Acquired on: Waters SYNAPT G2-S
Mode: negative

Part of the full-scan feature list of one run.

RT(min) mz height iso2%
6.86 483.178 1.9e3 -
6.86 669.371 1.8e3 -
6.92 495.214 7.7e5 -
6.92 511.209 1.4e5 -
6.92 497.266 7.7e4 7
6.92 451.063 5.4e4 -
6.92 567.305 5.6e3 -
6.92 525.224 4.6e3 -
6.92 239.126 3.4e3 -
6.92 485.229 3.2e3 -
6.92 467.257 3.1e3 -
6.92 493.199 2.3e3 -
6.92 313.161 2.2e3 -
6.92 477.205 1.8e3 -
7.00 367.153 1.5e5 -
7.00 463.226 3.5e4 -
7.00 528.254 3.1e4 -
7.00 511.282 2.9e4 -
7.00 417.206 2.7e4 -
7.00 509.230 2.5e4 -
7.00 513.261 2.4e4 -
7.00 429.169 2.2e4 -
7.00 345.151 1.8e4 -
7.00 441.205 1.6e4 -
7.00 624.327 1.0e4 -
7.00 439.189 5.7e3 -
7.00 413.136 5.4e3 -
7.00 443.221 5.1e3 -
7.00 535.243 3.7e3 -
7.00 229.142 3.6e3 -
7.00 213.148 2.2e3 -
7.00 415.225 1.9e3 -
7.00 353.228 1.8e3 -
7.06 461.231 1.9e4 -
7.06 193.034 8.3e3 -
7.06 627.362 6.5e3 -
7.06 483.213 3.0e3 -
7.06 437.136 2.6e3 -
7.06 341.192 1.8e3 -
7.14 465.242 1.0e6 -
7.14 533.227 5.4e4 -
7.14 455.220 4.5e3 -
7.14 491.313 3.9e3 -
7.14 431.220 3.0e3 -
7.14 183.137 1.8e3 -
7.20 369.169 9.5e5 -
7.20 471.234 2.3e4 -
7.20 372.170 8.3e3 -
7.20 253.142 5.7e3 -
7.20 509.266 4.6e3 -
7.20 439.151 3.6e3 -
7.20 607.337 3.3e3 -
7.20 238.075 2.0e3 -
7.25 516.282 6.5e3 -
7.25 495.250 4.4e3 -
7.25 441.243 3.4e3 -
7.25 460.284 3.2e3 -
7.25 347.166 3.1e3 -
7.25 145.930 2.8e3 -
7.25 669.371 2.6e3 -
7.33 413.211 1.1e5 4
7.33 481.196 1.4e4 -
7.33 611.367 5.6e3 -
7.33 515.273 4.3e3 -
7.33 419.222 4.1e3 -
7.33 333.187 1.9e3 -
7.39 489.261 2.1e4 -
7.39 567.305 1.4e4 -
7.39 359.165 9.0e3 -
7.39 427.152 3.7e3 -
7.39 293.175 3.4e3 -
7.39 255.157 3.0e3 -
7.39 224.561 2.4e3 -
7.47 513.262 3.1e4 -
7.47 535.243 5.0e3 -
7.47 243.158 4.2e3 -
7.47 335.181 2.9e3 -
7.47 471.251 2.9e3 -
7.47 445.236 2.6e3 -
7.53 395.201 4.0e4 -
7.53 495.251 3.8e4 -
7.53 345.186 7.5e3 -
7.53 325.180 7.0e3 -
7.53 463.186 5.0e3 -
7.53 411.196 3.9e3 -
7.61 253.142 2.1e4 -
7.61 453.168 1.3e4 -
7.61 277.141 7.9e3 -
7.61 361.217 2.6e3 -
7.67 397.216 1.3e4 -
7.67 397.180 2.4e3 -
7.67 373.181 2.0e3 -
7.67 473.266 2.0e3 -
7.73 481.272 5.0e3 -
7.73 257.173 4.3e3 -
7.81 288.616 3.5e3 -
8.08 573.170 2.4e3 -
8.08 285.113 1.8e3 -
8.14 361.217 3.5e3 -
8.33 371.237 2.0e3 -
